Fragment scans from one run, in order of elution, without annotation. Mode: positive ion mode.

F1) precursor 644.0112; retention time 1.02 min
strong (>30%): 644.0082
medium (5-30%): 163.9659 310.9981 436.7251 496.7464 518.0049 519.9868 526.6426 581.9976 604.0293

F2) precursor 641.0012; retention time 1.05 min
strong (>30%): 539.8014 602.0217
medium (5-30%): 188.9023 346.8197 410.8401 428.8312 476.7549 503.3356 520.0118 540.0103

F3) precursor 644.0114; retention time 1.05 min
strong (>30%): 644.0034
medium (5-30%): 354.8174 425.9490 492.9580 512.8055 538.0063 552.7642 602.0048 603.0089 639.9939

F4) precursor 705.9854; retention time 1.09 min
strong (>30%): 602.0196 644.0071 705.9789
medium (5-30%): 543.0137 582.0291 603.0361 622.0369 645.0186 646.0046 677.9431

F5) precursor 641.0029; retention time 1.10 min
strong (>30%): 602.0246
medium (5-30%): 371.9704 391.8011 411.9930 455.7510 517.9894 521.8845 542.0233 565.7249 603.0126

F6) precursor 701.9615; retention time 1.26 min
strong (>30%): 602.0207 644.0144
medium (5-30%): 496.9301 539.9688 540.7457 603.0070 622.0307 645.0420 656.8273 661.2625

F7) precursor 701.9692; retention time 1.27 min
strong (>30%): 644.0101
medium (5-30%): 431.8136 470.0856 490.7982 492.8373 495.9936 518.0013 519.9902 601.9907 617.9669

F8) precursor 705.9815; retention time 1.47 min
strong (>30%): 602.0499 644.0160 705.9756
medium (5-30%): 360.8706 455.9784 582.0072 601.9960 622.0334 645.0039 685.9796

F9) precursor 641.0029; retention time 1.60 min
strong (>30%): 602.0110 602.0439
medium (5-30%): 298.9844 330.9816 376.8513 482.8146 504.7810 510.8586 602.1531 603.0388

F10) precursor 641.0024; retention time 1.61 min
strong (>30%): 602.0214
medium (5-30%): 391.0375 435.9850 483.8704 545.0833 584.0100 593.9280 601.9411 603.0252 641.0102

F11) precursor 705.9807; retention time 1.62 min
strong (>30%): 644.0134 705.9814
medium (5-30%): 175.0333 486.0431 497.7534 517.8967 529.8253 539.9885 602.0144 643.9482

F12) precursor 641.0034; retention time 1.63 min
strong (>30%): 602.0170
medium (5-30%): 133.9819 252.1824 469.8322 520.7673 528.7788 529.9604 539.9455 603.0180 631.0094

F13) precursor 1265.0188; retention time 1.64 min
strong (>30%): 644.0132
medium (5-30%): 536.5473 572.6902 586.7190 643.8646 643.9545 645.0132 779.6238 1119.4425 1136.7261

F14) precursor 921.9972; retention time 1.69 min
strong (>30%): 176.0608 184.9881 510.7071 513.7833 596.7404 645.0096 777.8536 790.0162 870.9791 876.2099

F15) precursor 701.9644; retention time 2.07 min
strong (>30%): 644.0143
medium (5-30%): 310.9834 349.0193 458.9734 518.0107 582.0464 602.0180 623.0061 649.4117 656.0494

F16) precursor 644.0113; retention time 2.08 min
strong (>30%): 644.0061
medium (5-30%): 394.8212 413.9758 449.8260 457.9689 583.0164 602.0214 603.0323 617.9768 638.0071

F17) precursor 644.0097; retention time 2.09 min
strong (>30%): 602.0291 644.0115
medium (5-30%): 189.9568 321.8828 371.9709 561.9887 603.0317 618.9392 634.9768 639.9608

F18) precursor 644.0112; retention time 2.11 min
strong (>30%): 644.0090
medium (5-30%): 300.9441 333.9594 424.8180 503.8503 537.9996 602.0083 602.0378 604.7191 639.9741

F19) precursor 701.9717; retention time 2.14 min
strong (>30%): 644.0121
medium (5-30%): 299.0995 371.9743 602.0330 629.7708 636.1299 638.9639 645.0062 645.0469 686.0315

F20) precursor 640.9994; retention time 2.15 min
strong (>30%): 602.0284
medium (5-30%): 227.9490 266.9278 309.9822 318.8405 371.9759 394.0051 520.0112 603.0301 622.0284

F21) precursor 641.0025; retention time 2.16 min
strong (>30%): 297.9081 312.9447 356.8832 414.7603 562.8175 602.0292 637.9558 640.9941
medium (5-30%): 467.0940 602.9849

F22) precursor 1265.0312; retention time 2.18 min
strong (>30%): 644.0142 645.0099
medium (5-30%): 195.0947 632.9301 646.0043 664.9898 864.0319 946.5884 1028.5360 1068.5604

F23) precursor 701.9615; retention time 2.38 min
strong (>30%): 602.0257 644.0146
medium (5-30%): 206.0080 274.0238 294.0132 443.1590 480.7252 622.0243 644.1467 657.9831

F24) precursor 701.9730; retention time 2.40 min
strong (>30%): 644.0167
medium (5-30%): 113.9878 387.0411 395.0449 453.9381 465.8405 488.7032 529.1388 582.0007 602.0466

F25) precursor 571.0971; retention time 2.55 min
strong (>30%): 301.0750
medium (5-30%): 293.0143 302.0769
weak (<5%): 279.0884

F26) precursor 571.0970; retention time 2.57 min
strong (>30%): 301.0750
medium (5-30%): 279.0951 293.0150 302.0768 303.0713

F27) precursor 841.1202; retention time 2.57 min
strong (>30%): 293.0155 301.0751
medium (5-30%): 279.0911 302.0759
weak (<5%): 294.0150 303.0757

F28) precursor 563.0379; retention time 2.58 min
strong (>30%): 293.0152
medium (5-30%): 124.0863 271.0341 279.0912 280.0957 294.0117 308.9767 326.9882 344.9984 363.0212

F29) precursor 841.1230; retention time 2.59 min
strong (>30%): 293.0126 301.0722
medium (5-30%): 302.0767
weak (<5%): 294.0165 303.0677

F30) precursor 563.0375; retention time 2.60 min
strong (>30%): 293.0129
medium (5-30%): 156.0128 271.0280 279.0895 294.0148 295.0110 308.9859 309.9819 326.9904 363.0170

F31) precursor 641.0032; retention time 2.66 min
strong (>30%): 602.0275
medium (5-30%): 125.9912 217.0455 248.9900 358.9764 402.7099 444.9683 596.0282 603.0242 640.9992

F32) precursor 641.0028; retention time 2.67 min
strong (>30%): 602.0246
medium (5-30%): 101.0534 298.0860 321.8195 402.3584 562.0171 582.0096 603.0361 631.0098 640.9984

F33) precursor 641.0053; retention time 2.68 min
strong (>30%): 602.0272 603.0178
medium (5-30%): 331.2128 472.2213 518.0830 535.6821 540.0087 582.0051 631.0175 637.9702

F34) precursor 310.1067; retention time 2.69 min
strong (>30%): 238.0870 310.1064
medium (5-30%): 137.9779 182.0581 210.0571 210.0881 239.0882 282.0735
weak (<5%): 163.0201 195.0660

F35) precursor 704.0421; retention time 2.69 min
strong (>30%): 602.0279 644.0146
medium (5-30%): 223.0703 347.9070 436.0099 517.9946 643.8893 645.0267 685.9689 686.9884

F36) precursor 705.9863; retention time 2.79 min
strong (>30%): 602.0190 644.0070 705.9832
medium (5-30%): 135.0865 265.0044 544.7007 555.9399 582.0275 622.0331 685.9636

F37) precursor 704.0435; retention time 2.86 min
strong (>30%): 644.0049
medium (5-30%): 391.9252 424.9805 449.9116 538.0270 540.9774 582.0292 602.0178 641.0282 646.0023

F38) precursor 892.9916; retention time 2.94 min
strong (>30%): 285.0205 307.0054 328.9833 606.9816 607.9783 608.9846 610.9820 624.9818 625.9885 626.9885

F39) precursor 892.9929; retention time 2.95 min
strong (>30%): 285.0213 307.0049 322.9665 340.9807 358.9899 377.0029 606.9833 608.9745 624.9947 626.9863

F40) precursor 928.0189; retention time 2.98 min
strong (>30%): 307.0024 308.9968
medium (5-30%): 308.0068 358.9870 606.9740 608.9818 624.9785 625.9970 626.9789 643.9975

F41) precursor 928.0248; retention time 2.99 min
strong (>30%): 306.9981 308.9962 644.0031
medium (5-30%): 309.9988 325.9901 360.9326 385.9601 624.9899 635.9606 740.8473

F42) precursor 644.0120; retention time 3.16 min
strong (>30%): 602.0247 644.0195
medium (5-30%): 148.9843 232.9285 274.9240 278.9725 435.1195 582.0083 603.0295 604.0155

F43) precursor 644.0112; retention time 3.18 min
strong (>30%): 602.0186 644.0137
medium (5-30%): 392.1333 521.9895 565.0394 582.0294 602.0836 603.0239 622.0439 639.9637

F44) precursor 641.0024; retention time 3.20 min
strong (>30%): 602.0269
medium (5-30%): 191.9581 245.1263 348.9815 435.9945 539.9937 555.0557 582.0144 603.0267 607.7228

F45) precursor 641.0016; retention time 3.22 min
strong (>30%): 602.0188 602.0768
medium (5-30%): 172.0359 262.9243 455.9631 462.1656 466.9281 475.9961 540.0147 603.0289

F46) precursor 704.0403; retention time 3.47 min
strong (>30%): 644.0121
medium (5-30%): 124.9412 243.9604 361.8678 479.6572 556.0584 600.9551 602.0185 604.0521 644.9958

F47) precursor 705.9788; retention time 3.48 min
strong (>30%): 644.0098
medium (5-30%): 306.9536 319.0427 393.9930 409.2292 471.7300 505.2059 533.7511 546.7951 622.0148

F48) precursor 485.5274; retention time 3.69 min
strong (>30%): 156.0804 311.0818 349.0302 367.0389 385.0540
medium (5-30%): 137.1371 312.0834 351.0242 368.0413 386.0501

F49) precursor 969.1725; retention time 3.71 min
strong (>30%): 659.0966
medium (5-30%): 311.0872 333.0596 349.0269 355.0377 385.0454 553.0272 660.1021 661.1048 681.0789

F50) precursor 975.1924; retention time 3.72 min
strong (>30%): 355.0472
medium (5-30%): 311.0796 311.1423 333.0684 356.0514 543.2414 644.0121 675.1813 681.0782
weak (<5%): 728.8734

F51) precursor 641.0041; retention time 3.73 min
strong (>30%): 143.0939 333.0628 406.9908 602.0212 619.9783
medium (5-30%): 155.0016 172.8626 289.9713 385.0498 587.9203

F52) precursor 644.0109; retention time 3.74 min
strong (>30%): 268.0988 392.8430 497.0014 540.0358 602.0233 639.9719
medium (5-30%): 313.0778 352.0262 411.0103 453.9893

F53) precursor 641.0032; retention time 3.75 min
strong (>30%): 602.0228
medium (5-30%): 324.9452 338.0046 425.9723 446.0676 457.0573 501.0740 601.9679 603.0231 631.0007

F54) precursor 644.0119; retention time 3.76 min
strong (>30%): 602.0239 644.0099
medium (5-30%): 172.8979 194.1149 232.0698 282.8462 477.0239 538.0149 597.9570 603.0312

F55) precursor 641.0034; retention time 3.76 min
strong (>30%): 602.0150
medium (5-30%): 265.0956 349.1500 465.9688 517.9931 545.1481 557.4401 603.0232 621.7346 640.9983

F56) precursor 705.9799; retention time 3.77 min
strong (>30%): 644.0076 705.9817
medium (5-30%): 269.9785 311.9289 339.2052 341.1678 568.9468 581.8276 595.0850 645.0069

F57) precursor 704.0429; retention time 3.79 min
strong (>30%): 579.9173 622.0295 644.0148
medium (5-30%): 135.0047 170.9648 171.9450 263.0755 368.0489 406.8491 667.0002

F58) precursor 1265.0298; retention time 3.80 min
strong (>30%): 644.0160 645.0126
medium (5-30%): 311.0787 355.0408 646.0314 671.2291 705.6151 789.2178 913.6252 1059.3209

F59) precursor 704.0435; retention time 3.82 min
strong (>30%): 644.0145
medium (5-30%): 225.9006 305.9475 348.8217 370.9693 544.8629 598.0193 645.0081 686.9833 695.9583

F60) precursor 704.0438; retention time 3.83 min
strong (>30%): 644.0107
medium (5-30%): 204.8938 512.5298 570.7733 603.0221 603.8806 608.7326 622.0246 645.0171 646.0186

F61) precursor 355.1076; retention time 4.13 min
strong (>30%): 108.0459 243.0864 244.0935 257.1044 259.1188 305.0717
medium (5-30%): 167.0305 200.0821 229.0698 258.1096

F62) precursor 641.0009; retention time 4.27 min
strong (>30%): 226.0074 364.8264 444.9164 491.0547 494.9615 551.0006 602.0159 602.1162 603.0297 641.0072

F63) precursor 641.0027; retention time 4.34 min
strong (>30%): 278.1944 279.1938 602.0244
medium (5-30%): 154.0863 174.8787 399.9046 484.7592 556.3028 564.9528 641.0104

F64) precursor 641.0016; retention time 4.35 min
strong (>30%): 278.1924 602.0259 602.9567
medium (5-30%): 287.9905 288.9195 359.2349 441.0403 461.0169 479.0769 495.7139

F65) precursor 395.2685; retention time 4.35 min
strong (>30%): 118.0884
medium (5-30%): 119.0854 140.9734 233.1360 234.1363 278.1946 289.9550 310.9901 331.2240 372.2614

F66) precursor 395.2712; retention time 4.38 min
strong (>30%): 118.0859
medium (5-30%): 117.0730 178.8940 201.0217 201.9528 202.0984 251.0258 268.9213 278.1862 350.9444

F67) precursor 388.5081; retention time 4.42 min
strong (>30%): 107.0504 135.0802 209.1200
medium (5-30%): 136.0855 149.0195 241.0310 270.2102 325.2582 325.3199 331.2277

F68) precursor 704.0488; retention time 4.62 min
strong (>30%): 644.0101
medium (5-30%): 187.0202 230.0529 306.8974 311.0091 439.0533 498.8436 513.0306 529.9601 538.8093

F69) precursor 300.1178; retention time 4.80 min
strong (>30%): 268.0967
medium (5-30%): 212.1083 269.1015 286.1087
weak (<5%): 184.1149

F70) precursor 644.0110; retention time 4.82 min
strong (>30%): 268.0977 300.1238
medium (5-30%): 269.1010 286.1035 301.1291

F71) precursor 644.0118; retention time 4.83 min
strong (>30%): 268.0968
medium (5-30%): 269.0999 286.1064 300.1230
weak (<5%): 301.1259

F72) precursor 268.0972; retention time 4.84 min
strong (>30%): 184.1105 212.1056 268.0950
medium (5-30%): 213.1116
weak (<5%): 185.1198 196.1093 240.0984

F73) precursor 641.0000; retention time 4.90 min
strong (>30%): 251.9289 296.9826 364.9225 366.1419 367.1328 478.9677 495.8563 537.0384 540.0133 602.0297

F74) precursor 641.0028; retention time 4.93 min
strong (>30%): 602.0157
medium (5-30%): 198.9751 276.9934 430.8540 488.5472 527.2758 543.8151 573.0513 603.0281 640.9960

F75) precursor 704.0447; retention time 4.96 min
strong (>30%): 644.0099
medium (5-30%): 168.8573 196.9026 278.8487 310.8620 497.1692 554.0828 645.0319 646.0200 685.9140

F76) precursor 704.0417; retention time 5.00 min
strong (>30%): 644.0240
medium (5-30%): 150.8958 215.0018 235.1465 472.9221 543.7641 562.0115 621.0870 645.0138 669.9875

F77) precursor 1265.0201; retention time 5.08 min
strong (>30%): 644.0023
medium (5-30%): 233.1196 455.4439 569.7416 642.8838 645.0041 757.3785 797.2578 852.7440 1110.3093

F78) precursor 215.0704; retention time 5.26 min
strong (>30%): 140.9995 149.9327 157.0807 175.0893 190.0423 212.1374

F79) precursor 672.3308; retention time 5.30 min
strong (>30%): 268.0964
medium (5-30%): 226.2695 269.1068 284.0594 314.1406 315.1367 331.9426 336.1232 602.0118 624.0422

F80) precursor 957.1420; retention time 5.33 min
strong (>30%): 336.1187
medium (5-30%): 337.1332 339.2870 408.0592 498.8344 778.0958 809.0273 813.4393 824.8042 942.1365

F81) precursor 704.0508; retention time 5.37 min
strong (>30%): 644.0065
medium (5-30%): 158.9104 320.1319 412.7461 518.0120 561.8534 578.3474 602.0231 647.0275 685.9951

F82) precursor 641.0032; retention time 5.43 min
strong (>30%): 176.0642 602.0266
medium (5-30%): 280.2773 330.9698 455.9875 460.7627 504.7420 559.4215 570.9763 599.9320

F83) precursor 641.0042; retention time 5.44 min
strong (>30%): 602.0259
medium (5-30%): 167.9824 336.1166 388.8439 464.9910 501.4659 518.5092 558.0157 584.1399 607.4874

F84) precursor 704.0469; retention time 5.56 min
strong (>30%): 644.0112
medium (5-30%): 399.8475 479.0000 480.6663 506.8387 541.0992 577.5162 602.0233 611.1024 617.9396

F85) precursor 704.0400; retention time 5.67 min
strong (>30%): 644.0156
medium (5-30%): 116.0409 183.0953 210.1266 342.0286 553.1362 602.0145 643.9600 645.0146 670.2645

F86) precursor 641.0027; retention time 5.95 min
strong (>30%): 227.0133 287.1611 368.7563 443.1891 537.9971 551.0032 596.0573 602.0139 603.0180 641.0024

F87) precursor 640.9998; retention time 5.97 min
strong (>30%): 161.9898 352.0077 403.1973 420.1968 532.7485 545.0444 574.7689 602.0015 602.0485 603.0314

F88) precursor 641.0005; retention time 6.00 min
strong (>30%): 135.0892 209.1156 257.1908 390.1801 434.7331 442.9450 443.2580 519.0015 599.1326 602.0240

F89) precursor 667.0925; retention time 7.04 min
strong (>30%): 622.0281
medium (5-30%): 477.9843 495.9919 540.0042 619.2108 623.0275
weak (<5%): 250.9182 376.0412 410.2223 624.0533

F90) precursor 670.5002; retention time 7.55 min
strong (>30%): 126.0217 622.0264
medium (5-30%): 161.1228 254.8237 259.1642 262.2582 341.1207 393.9647 399.1520 623.0481

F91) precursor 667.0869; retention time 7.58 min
strong (>30%): 622.0317
medium (5-30%): 148.0026 184.0841 314.0313 416.9881 478.0010 540.0146 560.0010 623.0375 651.4738

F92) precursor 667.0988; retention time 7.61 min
strong (>30%): 622.0261
medium (5-30%): 168.0061 279.2658 337.1577 362.0434 393.9760 504.3079 540.0060 622.1786 623.0351

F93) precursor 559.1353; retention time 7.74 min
strong (>30%): 559.1291
medium (5-30%): 223.0655 283.0425 301.2035 322.1039 327.2203 357.0663 417.1971 514.9785 557.0217

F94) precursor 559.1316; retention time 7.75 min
strong (>30%): 559.1333
medium (5-30%): 207.0327 223.0663 227.0438 282.0445 285.0098 299.0635 304.9112 357.0778 557.0758

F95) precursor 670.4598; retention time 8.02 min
strong (>30%): 622.0352 670.4518
medium (5-30%): 126.0221 263.2404 305.1626 331.2378 355.0822 412.2644 623.0378 668.5990

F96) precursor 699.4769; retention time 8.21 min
strong (>30%): 699.4761
medium (5-30%): 115.0820 301.1784 319.0898 369.8055 457.2161 496.8082 575.1323 602.4396 634.0759

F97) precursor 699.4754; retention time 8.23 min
strong (>30%): 699.4677
medium (5-30%): 117.0874 159.1090 166.9880 228.1269 232.9784 233.1800 342.7623 413.2515 471.0401

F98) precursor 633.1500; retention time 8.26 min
strong (>30%): 633.1517
medium (5-30%): 225.0418 225.0659 285.0108 285.0468 289.0078 300.0593 355.0758 357.0837 373.0981

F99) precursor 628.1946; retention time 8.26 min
strong (>30%): 299.0612 355.0722 356.0683
medium (5-30%): 223.0583 225.0428 267.0018 281.0478 285.0141 341.0147 357.0620

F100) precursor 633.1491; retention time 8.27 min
strong (>30%): 633.1558
medium (5-30%): 223.0689 224.0658 225.0381 226.0488 285.0128 343.0262 355.0670 356.0739 357.0661

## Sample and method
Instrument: maXis
Material: sulfamethazine, sulfamethizole, sulfachloropyridazine, sulfadimethoxine, amitriptyline, coumarin-314
Method: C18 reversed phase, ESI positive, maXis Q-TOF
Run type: standard
Dataset: Metabolomes from O. patagonica - V. mediterranei - V. coralliilyticus co-cultures
Repository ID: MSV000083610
